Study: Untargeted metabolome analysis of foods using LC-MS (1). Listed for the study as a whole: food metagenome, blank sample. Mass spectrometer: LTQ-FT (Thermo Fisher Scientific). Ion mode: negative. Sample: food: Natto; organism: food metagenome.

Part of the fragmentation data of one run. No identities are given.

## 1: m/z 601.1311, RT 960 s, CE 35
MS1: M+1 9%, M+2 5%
178.9877:7 221.1354:7 258.2239:55 341.0908:35 355.0366:9 373.1915:5 383.2606:63 443.0228:10 484.1292:6 485.3965:13 486.3007:6 502.3749:8 538.3273:8 541.1785:5 556.3401:22 557.3929:16 565.3514:8 566.5045:8 570.8212:5 582.3188:65 583.3412:100 584.3193:18

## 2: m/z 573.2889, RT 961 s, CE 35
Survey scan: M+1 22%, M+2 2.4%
312.2511:1 339.2894:1 511.3510:6 529.3152:1 537.2324:2 538.2292:1 555.3067:100 556.3078:4

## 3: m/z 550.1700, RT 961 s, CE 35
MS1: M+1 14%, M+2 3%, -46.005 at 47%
259.0217:15 346.1990:15 403.2911:9 421.3045:10 434.2120:6 459.3579:7 462.3967:7 463.4669:10 488.3491:9 489.6590:6 503.1030:38 504.0743:32 505.3375:35 506.1572:31 513.4863:5 514.1070:6 519.0811:9 520.3643:21 531.2900:100 532.3257:99 540.3988:7 541.3693:6

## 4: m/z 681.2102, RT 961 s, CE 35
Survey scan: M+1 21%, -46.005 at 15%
322.1838:6 363.4313:7 402.1155:6 442.5402:5 454.4124:6 517.2126:5 551.3739:8 565.2072:4 566.5242:5 574.9642:28 583.5588:9 595.1583:4 601.4266:5 632.3431:6 635.0143:56 636.2717:30 637.3964:21 640.8257:4 644.5685:11 651.2021:6 662.2947:100 663.3936:79

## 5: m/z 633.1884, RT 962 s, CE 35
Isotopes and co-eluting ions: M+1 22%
206.0932:6 224.2129:6 242.1115:72 243.2686:8 292.2538:26 321.1171:6 339.1816:6 341.1431:46 383.2617:58 389.2880:24 412.7425:18 443.0375:76 485.2489:6 486.1875:6 503.1628:53 571.3363:5 586.8763:18 588.3445:9 589.3970:6 597.3060:14 614.2917:68 615.2955:100

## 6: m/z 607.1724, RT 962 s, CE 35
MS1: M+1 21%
341.1432:8 419.1760:4 420.1719:5 459.3977:4 475.2837:4 477.3306:15 492.2734:9 503.0590:4 506.4299:4 508.0837:4 509.3607:4 518.0866:7 542.4541:9 544.2822:5 562.3613:11 563.4135:25 572.3556:10 576.4211:5 585.7803:4 588.3873:52 589.3674:100 597.4435:5

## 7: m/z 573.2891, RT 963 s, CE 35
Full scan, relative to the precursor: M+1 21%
339.2384:1 511.3113:6 537.2097:2 555.3147:100 556.2863:3

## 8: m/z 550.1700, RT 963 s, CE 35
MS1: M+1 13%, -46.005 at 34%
259.0862:12 284.1332:6 346.2616:7 403.2263:6 404.2762:9 434.3878:10 436.9990:6 445.3167:11 488.4295:7 502.9374:32 504.0891:36 505.1957:20 506.3391:41 514.2937:7 515.2930:6 519.2188:15 520.3500:17 527.8320:6 531.3199:100 532.3105:72 533.5073:6 540.7771:9

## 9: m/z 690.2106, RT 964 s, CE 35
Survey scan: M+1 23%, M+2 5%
341.0161:44 383.2194:40 412.8246:11 442.2983:7 443.0070:52 444.0693:6 485.0831:13 503.0407:100 504.2489:10 576.0461:9 591.9559:4 613.3692:4 626.5631:4 628.3716:10 629.3493:5 645.9802:80 646.8113:13 647.4903:13 654.4250:9 660.4023:6 672.3235:56 673.2790:34

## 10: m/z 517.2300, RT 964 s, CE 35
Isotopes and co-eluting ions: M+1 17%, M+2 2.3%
241.1546:3 253.0997:3 271.1774:4 338.2388:1 368.2412:9 370.2683:1 386.1812:7 387.3159:1 388.3544:2 469.2905:6 472.4360:2 473.3908:2 481.2645:4 482.3481:5 487.4237:4 498.5533:9 499.2833:100 500.2758:6

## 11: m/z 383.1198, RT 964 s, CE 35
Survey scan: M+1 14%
112.9499:25 119.0164:11 130.9885:8 141.0124:14 143.0679:29 148.9076:5 160.9569:17 178.9855:30 184.9891:15 203.0972:36 221.0985:25 235.1389:35 262.8882:18 298.1344:6 299.2499:6 303.1085:7 321.1342:100 323.1145:13 338.1542:5 339.1681:19 364.2505:20 365.2074:31

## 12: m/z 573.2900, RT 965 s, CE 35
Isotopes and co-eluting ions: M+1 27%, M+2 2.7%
339.2986:1 511.3040:5 537.1933:2 538.3140:1 555.3176:100 556.3969:3

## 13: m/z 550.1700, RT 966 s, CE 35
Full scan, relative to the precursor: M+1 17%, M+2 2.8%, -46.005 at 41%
207.0683:4 259.0415:10 346.1868:12 386.2595:5 404.2656:5 421.2725:9 433.9532:6 445.4113:4 459.3097:10 487.3209:4 503.0095:20 504.1806:27 505.2533:18 506.3114:24 514.1824:5 515.3156:5 518.8853:5 520.3306:7 531.2574:100 532.2859:84 533.1644:6 541.1663:4

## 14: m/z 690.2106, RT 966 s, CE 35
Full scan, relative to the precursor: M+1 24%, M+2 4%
323.2168:3 340.9620:48 383.2646:41 412.7625:14 442.9836:62 444.0089:6 483.1699:3 485.0971:9 503.1165:100 504.2342:6 592.4147:4 628.3333:7 629.3994:8 630.3583:3 644.2339:3 646.1318:83 647.1137:16 654.4584:7 655.4185:7 660.3196:3 672.3625:55 673.3720:30

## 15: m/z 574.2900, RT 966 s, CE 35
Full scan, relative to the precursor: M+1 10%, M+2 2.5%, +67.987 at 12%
339.3924:1 511.3719:4 512.3951:1 537.2800:2 538.2647:2 555.3597:100 556.3521:35

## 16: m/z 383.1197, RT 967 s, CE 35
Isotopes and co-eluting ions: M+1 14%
112.9897:23 119.0024:8 124.9695:5 130.9355:13 140.9131:11 142.9352:34 149.0199:5 160.9593:15 178.8887:39 184.8906:11 203.0980:35 221.0945:24 235.1331:29 263.0688:16 298.3127:6 303.0691:7 321.1058:100 323.2154:8 338.1010:5 339.2332:23 364.1186:19 365.1241:34

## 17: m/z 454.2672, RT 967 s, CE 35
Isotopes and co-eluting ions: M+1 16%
180.1018:5 195.1130:2 198.1314:8 206.1037:6 211.1544:2 224.1836:20 242.1274:46 290.2636:16 308.2909:100 393.3427:5 409.3854:3 410.3001:3 423.2710:3 424.3134:3 435.3808:4 436.3299:41 437.3533:3

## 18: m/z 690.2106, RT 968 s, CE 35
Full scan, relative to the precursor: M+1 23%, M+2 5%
340.9976:44 383.1790:42 384.2124:5 411.2283:4 412.8842:18 442.9378:48 444.0063:4 484.9980:8 503.0117:100 504.0202:8 516.1756:3 561.3166:4 592.2956:4 593.3091:5 628.3262:12 629.4651:4 646.0952:89 647.3475:17 655.3409:3 672.3079:52 673.3669:31 682.2305:3

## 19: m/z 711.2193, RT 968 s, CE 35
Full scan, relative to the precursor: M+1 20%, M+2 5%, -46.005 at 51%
274.1371:9 363.9248:5 368.2088:11 369.3015:5 488.4766:5 519.3969:7 524.1999:7 577.3448:6 596.3773:5 612.5679:15 613.4589:11 658.3696:5 665.1904:24 666.3527:13 667.3953:12 674.2341:6 675.3349:5 676.3592:43 680.3873:5 692.3696:100 693.3608:62 694.3209:16

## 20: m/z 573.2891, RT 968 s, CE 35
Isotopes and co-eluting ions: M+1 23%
339.2765:1 511.3200:3 512.4409:1 529.3479:1 537.3110:2 538.3493:2 555.3177:100 556.3287:38

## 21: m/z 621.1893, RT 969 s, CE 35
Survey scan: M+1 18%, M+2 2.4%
323.1501:4 341.0193:33 383.1552:20 412.9434:12 443.0027:35 473.2282:3 485.1954:8 486.3449:4 492.5537:3 502.5360:11 503.2091:48 522.3527:4 540.3165:17 555.3563:8 576.3737:11 577.3373:11 585.4917:7 586.2639:6 590.4233:4 591.3850:4 602.3646:39 603.3246:100

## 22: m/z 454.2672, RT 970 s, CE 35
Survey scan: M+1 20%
180.0914:4 195.1300:3 198.1526:8 206.0724:8 211.1740:1 224.1097:16 242.0730:45 290.2503:15 308.2015:100 393.2207:4 408.3426:1 409.3083:1 410.4202:6 423.2079:2 424.2990:1 435.3081:4 436.2989:36 437.2791:4

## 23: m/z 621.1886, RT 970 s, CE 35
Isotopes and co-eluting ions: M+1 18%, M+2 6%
221.0890:2 341.1545:32 383.2380:27 412.9271:10 434.1405:3 442.9614:37 485.0280:8 486.3932:4 490.2806:2 503.0440:69 523.2755:2 540.3547:15 555.3766:10 559.4042:4 574.2792:2 576.3755:12 577.3735:10 585.3284:6 586.3117:4 591.4589:2 602.3030:34 603.3215:100

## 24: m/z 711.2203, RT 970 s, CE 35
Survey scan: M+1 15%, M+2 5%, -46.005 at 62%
368.2188:5 454.4405:3 465.0999:3 555.3608:3 563.1868:4 580.3136:4 581.7122:4 596.4550:5 605.1842:3 613.2437:7 623.4200:3 648.2253:3 665.1988:12 666.4808:12 667.5742:6 668.6403:3 675.4603:7 676.4462:16 681.5223:5 692.3307:100 693.3654:54 694.3951:10

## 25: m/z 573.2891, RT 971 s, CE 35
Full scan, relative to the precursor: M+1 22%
511.3433:3 512.4577:1 529.4356:1 537.3182:2 538.3889:2 555.3371:100 556.3261:40 557.3748:1

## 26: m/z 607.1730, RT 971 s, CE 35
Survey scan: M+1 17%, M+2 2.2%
324.3884:8 341.2493:13 383.4254:6 395.4486:6 431.2407:6 459.2435:11 477.2703:19 478.3963:11 492.0451:7 503.0902:10 520.2179:9 542.3249:12 544.2465:6 562.3183:15 563.4328:32 570.0734:15 571.4901:23 576.5211:8 577.3023:11 588.4532:100 589.3797:98 597.7541:30

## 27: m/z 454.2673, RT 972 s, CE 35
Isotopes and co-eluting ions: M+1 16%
180.1400:5 195.0234:2 198.1626:8 206.1355:6 211.0711:2 224.0875:20 242.0691:39 290.3170:17 308.3162:100 393.3888:5 409.2744:2 410.3389:4 423.3521:2 424.3362:2 435.1704:2 436.3515:36 437.3672:4

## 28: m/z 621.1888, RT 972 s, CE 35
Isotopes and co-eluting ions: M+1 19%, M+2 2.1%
341.0999:42 383.2173:33 412.9342:15 433.2420:4 442.4749:4 443.0763:43 485.0659:8 486.3905:7 503.0497:93 522.2430:7 523.3162:5 540.3708:16 555.3453:15 559.4278:4 576.3663:17 577.3727:9 584.5693:5 585.3155:5 586.3536:4 602.4977:47 603.4158:100 611.4420:5

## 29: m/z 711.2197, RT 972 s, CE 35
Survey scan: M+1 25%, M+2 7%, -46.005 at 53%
368.2208:6 369.2752:4 379.2975:4 518.0164:3 524.4141:4 555.2214:3 579.1712:4 596.7114:3 612.3019:4 613.3506:4 649.3834:7 651.2249:4 665.0717:12 666.3110:6 667.3826:10 675.4022:4 676.4336:15 681.0394:4 681.6977:4 692.3741:100 693.4180:59 694.4888:8

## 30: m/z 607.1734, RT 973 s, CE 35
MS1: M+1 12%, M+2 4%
313.3491:7 340.4092:6 341.3865:10 375.7558:6 383.1681:5 438.3021:5 443.0741:9 448.2318:6 459.2632:7 460.7022:5 475.0853:6 477.4316:9 503.4017:7 519.2390:6 544.2343:6 561.2451:8 562.1692:10 563.1784:15 571.2516:8 572.3205:9 588.3704:58 589.4075:100

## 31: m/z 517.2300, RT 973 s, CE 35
241.1422:3 253.2142:2 271.0648:4 368.1502:7 370.2598:1 386.2402:8 388.3718:2 469.3925:7 472.3832:2 473.3858:2 481.2277:3 482.3431:4 487.4146:4 499.2443:100 500.3008:7

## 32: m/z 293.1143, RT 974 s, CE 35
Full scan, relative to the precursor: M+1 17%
127.9560:7 164.0667:16 249.2043:5 275.1110:100

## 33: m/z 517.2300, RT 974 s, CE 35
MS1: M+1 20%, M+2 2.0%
241.0505:2 253.1126:3 271.1734:4 368.1727:9 386.2701:8 387.3246:2 388.2339:2 469.3393:6 472.3635:2 473.3517:2 481.2765:3 482.3873:4 487.4523:5 499.2386:100 500.3414:7

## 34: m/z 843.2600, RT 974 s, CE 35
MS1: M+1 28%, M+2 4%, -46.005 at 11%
329.2640:4 523.3610:6 525.2867:4 543.5080:5 626.2316:4 635.2687:4 693.6472:5 714.2850:6 727.2738:9 744.6470:4 756.5112:4 762.8494:4 780.3069:4 789.3994:5 798.5750:7 799.3911:11 806.4222:9 807.4504:5 812.4612:9 813.6398:9 824.3624:100 825.3057:96

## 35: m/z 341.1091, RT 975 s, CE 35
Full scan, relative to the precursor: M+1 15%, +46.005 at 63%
129.0299:14 171.0633:33 179.1052:12 182.1590:12 183.9220:18 195.0602:14 203.0235:19 204.0861:10 213.2536:13 221.0856:33 224.0410:30 225.1835:11 226.2589:82 240.2143:26 248.1189:13 253.1684:20 255.1143:19 266.2698:49 296.2616:18 297.1757:47 310.2466:29 323.2375:100

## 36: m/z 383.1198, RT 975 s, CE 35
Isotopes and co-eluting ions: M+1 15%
112.8884:15 118.9567:11 130.8609:9 141.0081:9 142.8824:20 161.0293:13 178.9620:25 184.9988:12 203.0590:20 221.1463:20 223.2012:4 235.0468:20 253.1398:7 263.0068:24 268.0787:5 298.3221:8 321.1716:100 323.0761:10 339.0640:13 352.3481:3 364.1662:12 365.2263:23

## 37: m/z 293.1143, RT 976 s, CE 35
128.0468:8 164.0270:17 249.1871:6 275.1178:100

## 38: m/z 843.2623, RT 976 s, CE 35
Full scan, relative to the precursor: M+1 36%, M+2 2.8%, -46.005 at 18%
343.1588:5 515.1461:3 561.4128:3 584.2417:3 597.3235:4 603.7550:3 680.3607:5 709.4044:3 710.4925:3 727.5822:5 744.4028:4 745.2762:3 755.5672:5 780.4261:5 798.8533:4 799.5755:7 806.8260:10 813.1185:5 820.7714:3 824.3973:100 825.4745:51 826.4091:5

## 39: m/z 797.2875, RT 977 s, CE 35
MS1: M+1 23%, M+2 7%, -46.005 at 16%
275.0001:9 450.4600:10 454.2322:8 455.5168:9 544.8633:8 572.4108:16 610.4752:14 634.3199:13 652.3578:13 668.4561:13 681.2034:23 681.9637:14 698.6321:8 699.5272:15 735.0993:11 752.4146:18 753.5106:22 760.4983:8 762.7375:9 778.5197:100 779.5638:97 780.3001:8

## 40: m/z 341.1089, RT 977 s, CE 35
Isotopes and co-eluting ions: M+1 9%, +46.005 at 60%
114.0471:22 144.0179:18 167.0498:31 168.0022:22 171.2178:26 179.0423:37 182.1390:20 187.0646:36 209.2009:20 213.2658:30 226.1592:100 226.9838:22 250.9162:32 266.2322:18 278.1046:23 279.3357:33 296.3330:60 297.2900:70 310.0536:20 311.1918:20 322.8174:25 324.2117:19

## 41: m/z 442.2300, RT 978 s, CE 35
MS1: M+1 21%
171.0516:3 196.2108:2 201.1380:3 240.2240:1 355.3691:13 380.2736:2 394.2742:1 397.4163:2 398.3440:5 412.3130:100 423.4147:2 424.3808:6

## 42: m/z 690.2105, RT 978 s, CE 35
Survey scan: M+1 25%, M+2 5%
341.0927:55 347.2905:3 383.2758:56 412.7546:16 442.9577:69 455.2341:3 472.9518:3 485.1174:12 503.0494:100 526.9361:5 591.4225:5 592.4456:5 610.3623:4 628.4427:8 629.1495:3 645.4254:8 646.1396:68 653.3170:3 654.4659:8 659.3903:4 671.3981:56 672.3094:57

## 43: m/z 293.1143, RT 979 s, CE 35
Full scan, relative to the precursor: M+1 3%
128.0684:8 164.1033:16 249.1232:6 275.1241:100

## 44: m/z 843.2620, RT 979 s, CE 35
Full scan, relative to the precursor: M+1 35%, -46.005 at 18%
337.2179:5 375.1351:4 480.5299:5 543.1330:7 600.4813:5 615.6171:4 623.2286:6 695.4478:6 709.7009:5 716.4023:6 724.3602:4 727.3550:7 731.1469:5 751.4747:3 795.9214:4 798.3960:14 799.4203:10 807.4294:12 813.2065:4 824.3477:100 825.3776:92 826.3343:5

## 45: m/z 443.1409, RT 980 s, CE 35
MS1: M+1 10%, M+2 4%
171.0147:3 196.2197:1 201.1138:4 240.1584:1 297.0701:1 355.2203:13 356.2121:2 380.3395:2 394.2993:1 398.2933:3 399.4279:1 412.3050:100 413.3772:20 424.3066:6 425.2531:2

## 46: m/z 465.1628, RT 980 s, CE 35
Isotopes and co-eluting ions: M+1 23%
318.2258:3 421.3166:13 429.2449:1 447.2017:100

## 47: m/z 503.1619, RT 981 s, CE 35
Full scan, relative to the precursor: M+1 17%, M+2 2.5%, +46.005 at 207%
242.1946:12 256.2024:9 261.1749:47 321.1090:8 341.0913:49 374.2146:30 383.1888:41 387.2902:7 389.3955:15 412.8445:14 415.3949:5 440.3212:12 443.0468:22 458.3839:32 459.3209:16 466.3842:6 468.1888:8 469.2111:21 473.3209:18 484.2971:100 485.2134:86 486.3742:86

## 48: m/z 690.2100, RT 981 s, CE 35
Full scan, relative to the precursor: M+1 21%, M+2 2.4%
323.2252:4 341.1287:53 383.2610:49 412.9015:21 442.3546:5 442.9770:64 485.0629:10 503.0470:100 527.1691:5 528.1631:4 591.1414:8 592.2495:8 601.2818:4 628.4661:8 629.2755:4 630.0930:4 645.6526:27 646.2972:61 653.3243:5 654.3707:4 671.3497:66 672.4175:56

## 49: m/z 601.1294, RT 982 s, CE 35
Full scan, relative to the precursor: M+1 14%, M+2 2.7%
221.1512:8 258.2137:30 259.1725:6 341.0545:35 355.2417:12 373.2762:10 383.2897:60 443.1635:10 453.0630:6 465.2211:9 471.3979:7 485.1296:7 502.3401:5 503.3683:12 541.3044:7 556.4471:9 557.3784:16 566.4407:6 567.3604:7 582.3071:33 583.3294:100 584.4394:8

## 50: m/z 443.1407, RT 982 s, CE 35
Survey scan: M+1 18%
171.0032:3 196.1642:1 201.1434:4 240.2705:2 355.3249:13 356.4196:2 380.3865:2 398.3115:5 399.3164:2 412.2965:100 413.3834:19 424.2677:4 425.2898:3

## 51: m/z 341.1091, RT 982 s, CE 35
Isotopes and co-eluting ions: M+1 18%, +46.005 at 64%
113.0670:25 123.0840:15 182.0772:41 184.1206:15 195.1965:40 213.1448:46 221.0778:22 224.1476:24 225.0239:32 226.1399:79 228.0354:15 239.9416:19 266.2098:58 280.2700:24 281.3472:19 297.3648:100 299.3540:24 305.2380:17 310.0994:64 322.3310:30 323.2593:95 324.2364:16

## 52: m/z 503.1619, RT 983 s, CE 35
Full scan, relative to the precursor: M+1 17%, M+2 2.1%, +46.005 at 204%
179.0479:8 256.1382:10 261.2547:30 341.2018:42 373.3403:20 374.2377:34 383.1937:36 412.9297:14 440.4138:11 441.3922:10 442.9883:30 458.3317:43 459.2842:18 466.5391:9 467.4384:8 468.7995:9 469.4377:12 472.5583:10 473.3306:14 484.3154:93 485.2148:100 486.4019:94

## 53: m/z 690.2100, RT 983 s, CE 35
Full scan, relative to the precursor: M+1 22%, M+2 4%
340.9910:56 347.2289:7 383.2609:96 412.2689:11 412.9323:15 442.9977:82 485.2612:5 503.1088:100 527.2430:5 560.3569:5 591.2793:7 626.6811:5 628.1651:9 641.2681:5 645.5889:15 646.2048:63 654.2668:4 659.3593:7 671.3355:71 672.4404:64 673.3430:9 680.8460:8

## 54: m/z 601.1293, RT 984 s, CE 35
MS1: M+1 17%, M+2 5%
221.0148:7 258.2456:42 340.9910:40 355.2016:11 383.2736:77 442.8077:15 465.1469:10 470.2517:11 484.3605:6 485.2120:10 486.2103:6 502.5045:11 503.3821:19 539.3283:10 556.3768:26 557.3788:23 564.7144:7 566.2404:13 581.7659:7 582.5756:69 583.3925:100 584.3610:34

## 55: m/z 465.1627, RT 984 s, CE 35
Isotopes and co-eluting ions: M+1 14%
318.1273:3 349.1600:1 421.2854:13 429.2610:1 447.1922:100

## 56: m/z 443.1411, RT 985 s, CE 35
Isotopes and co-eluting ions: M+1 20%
171.0653:3 196.1355:1 201.0636:5 240.0949:2 355.2852:14 356.3520:2 380.3202:2 394.2424:1 398.3419:5 399.2925:2 412.2794:100 413.2970:19 424.2527:6 425.2742:3

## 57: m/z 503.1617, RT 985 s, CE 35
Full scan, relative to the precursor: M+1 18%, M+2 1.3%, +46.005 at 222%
178.9898:11 242.1176:11 261.1592:48 321.2318:10 341.0314:46 355.3281:9 373.3400:17 374.2947:30 383.2722:35 389.3294:7 413.0364:10 440.4531:11 441.4059:10 443.0403:52 458.3434:38 459.3225:15 469.3642:18 472.3611:8 473.1927:25 484.2650:100 485.2633:85 486.3680:96

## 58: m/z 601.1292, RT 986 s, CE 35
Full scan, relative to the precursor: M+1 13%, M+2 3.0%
179.0231:6 221.0011:5 258.0963:26 341.0475:27 355.3068:7 383.2074:64 442.6719:5 443.2875:7 464.9517:13 470.2769:8 485.4729:4 496.4058:9 502.3209:13 503.1986:9 538.4308:8 541.0370:6 556.3344:14 557.3384:13 571.4972:5 582.3206:32 583.3619:100 584.3657:27

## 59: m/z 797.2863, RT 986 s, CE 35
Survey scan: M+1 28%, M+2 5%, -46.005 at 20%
275.0967:15 293.2139:100 386.2698:5 416.7394:5 454.3188:13 469.3653:9 473.4135:14 527.4086:7 537.4418:6 542.1419:4 551.3000:3 557.3240:7 597.5451:5 621.7125:8 650.2126:11 681.4959:4 698.5122:5 709.2395:5 737.0337:5 753.1396:10 778.4876:52 779.4522:49

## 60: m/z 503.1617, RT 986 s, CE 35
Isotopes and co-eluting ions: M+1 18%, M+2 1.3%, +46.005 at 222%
164.1459:3 261.2383:24 262.2510:4 341.0166:4 342.2048:4 375.2492:6 384.1421:10 388.7343:3 389.3566:11 442.2939:8 442.9612:4 444.1116:4 448.2661:4 459.4378:11 460.3895:13 468.2837:4 469.3050:11 470.3640:3 474.2713:5 485.3349:24 486.3210:100 487.2563:18
